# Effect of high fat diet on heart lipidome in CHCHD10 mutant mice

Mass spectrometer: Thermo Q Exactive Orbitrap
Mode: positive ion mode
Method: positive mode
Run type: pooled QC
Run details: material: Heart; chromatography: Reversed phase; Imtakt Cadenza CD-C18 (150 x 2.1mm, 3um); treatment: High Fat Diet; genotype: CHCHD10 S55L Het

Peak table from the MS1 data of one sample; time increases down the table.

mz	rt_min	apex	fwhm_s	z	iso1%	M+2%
1000.9218	25.62	1.5e6	14	1	79	-
1038.9374	25.62	1.2e6	14	1	71	-
891.8178	25.62	4.9e5	20	-	-	-
974.9081	25.64	5.3e6	11	1	69	25
878.8511	25.64	6.4e5	9	1	74	-
892.8270	25.64	5.9e5	9	-	-	-
1178.0972	25.64	4.6e5	10	1	104	59
676.9988	25.64	3.9e5	79	-	-	-
664.9454	25.64	3.7e5	124	-	-	-
948.8923	25.67	4.0e6	11	1	70	25
924.8758	25.67	6.8e5	13	1	59	-
852.8376	25.67	3.6e5	11	1	64	-
923.8808	25.69	7.1e5	17	-	-	-
970.9139	25.71	4.7e6	13	1	69	21
645.6172	25.71	1.4e6	10	1	45	-
886.8582	25.71	7.4e5	14	1	84	-
865.8009	25.71	4.2e5	19	-	-	-
975.8676	25.71	3.9e5	12	1	77	-
834.8264	25.74	3.2e6	9	1	55	15
860.8417	25.74	2.2e6	10	1	63	-
949.8535	25.74	1.2e6	10	1	52	26
1040.9513	25.74	8.0e5	15	1	67	-
663.9483	25.74	5.2e5	121	-	-	-
927.8722	25.74	4.2e5	10	1	54	-
839.7831	25.74	3.5e5	12	1	63	-
619.6017	25.76	3.5e6	10	1	46	17
1014.9389	25.76	3.2e6	12	1	76	34
923.8382	25.76	1.8e6	12	1	59	21
875.8411	25.76	7.9e5	7	-	-	-
1002.9798	25.76	6.3e5	10	1	87	20
901.8552	25.76	5.6e5	12	-	-	-
647.6330	25.76	5.3e5	10	1	56	-
1028.9959	25.76	4.6e5	9	1	64	-
917.8321	25.76	3.7e5	29	-	-	-
897.8231	25.79	2.5e6	10	1	57	16
808.8105	25.79	1.1e6	9	1	61	21
976.9627	25.79	9.3e5	9	1	75	23
737.0572	25.79	7.6e5	136	-	-	-
993.8805	25.79	6.9e5	10	-	-	-
1073.0179	25.79	3.7e5	9	1	80	-
765.5770	25.81	6.6e5	138	-	-	-
338.3414	25.81	4.0e5	125	-	-	-
593.5862	25.84	3.9e6	10	1	47	11
871.8077	25.84	1.4e6	9	1	56	19
565.5543	25.84	1.3e6	10	1	48	-
1022.9454	25.84	1.1e6	16	1	70	-
967.8629	25.84	7.3e5	9	-	-	-
874.8567	25.84	6.8e5	15	-	-	-
946.8736	25.84	5.9e5	12	-	-	-
849.8278	25.84	5.8e5	6	1	70	-
950.9475	25.84	5.4e5	6	1	66	-
944.8603	25.84	4.3e5	19	-	-	-
1047.0031	25.84	3.9e5	9	1	74	-
996.9300	25.86	2.6e6	12	1	71	-
937.8966	25.86	1.7e6	10	1	63	28
912.8746	25.86	8.5e5	10	1	59	-
1028.9525	25.88	3.6e5	13	1	62	-
848.8390	25.91	9.0e5	15	1	53	-
515.4250	25.93	3.7e5	116	-	-	-
1002.9389	25.96	9.6e5	12	1	74	35
661.9516	25.96	5.0e5	126	-	-	-
906.8849	25.96	3.9e5	9	1	64	-
976.9238	25.98	1.3e6	12	1	63	25
951.9130	25.98	5.0e5	13	1	46	-
998.9441	26.01	6.7e5	32	1	67	-
888.8734	26.03	8.3e5	13	1	68	16
977.8851	26.03	4.4e5	12	1	64	27
946.9154	26.06	7.9e6	10	1	69	24
972.9311	26.06	3.7e6	12	1	73	-
673.6488	26.06	8.0e5	10	1	49	22
532.4109	26.06	7.0e5	140	-	-	-
1042.9695	26.06	6.6e5	13	1	76	34
1031.0116	26.06	5.1e5	9	1	54	20
1068.9863	26.06	4.0e5	10	1	77	31
929.8889	26.06	3.7e5	9	1	54	-
862.8580	26.08	1.5e6	12	1	66	18
647.6333	26.08	1.4e6	10	1	49	15
951.8703	26.08	1.0e6	10	1	65	24
1016.9553	26.11	1.6e6	10	1	68	27
1004.9965	26.11	3.7e5	10	1	82	30
920.8996	26.13	6.9e6	10	1	67	23
925.8552	26.13	1.1e6	10	1	64	18
836.8422	26.13	8.3e5	11	1	62	16
990.9402	26.16	2.2e6	10	1	67	27
621.6179	26.16	1.1e6	10	1	49	12
876.8728	26.16	3.7e5	14	-	-	-
894.8845	26.18	2.9e6	9	1	68	21
593.5864	26.18	5.2e5	11	-	-	-
899.8393	26.18	5.0e5	9	1	72	-
1024.9622	26.21	6.6e5	10	1	66	30
1000.9621	26.36	4.4e5	12	1	73	26
1097.0200	26.41	6.3e5	10	1	80	36
1071.0038	26.41	4.9e5	11	1	75	-
974.9473	26.42	1.5e6	10	1	69	29
890.8896	26.42	5.4e5	13	1	64	19
1123.0384	26.44	6.5e5	8	1	83	36
1044.9869	26.45	4.0e5	11	1	80	34
675.6646	26.45	3.6e5	9	1	48	-
948.9314	26.48	2.0e6	8	1	69	24
953.8867	26.50	4.0e5	9	-	-	-
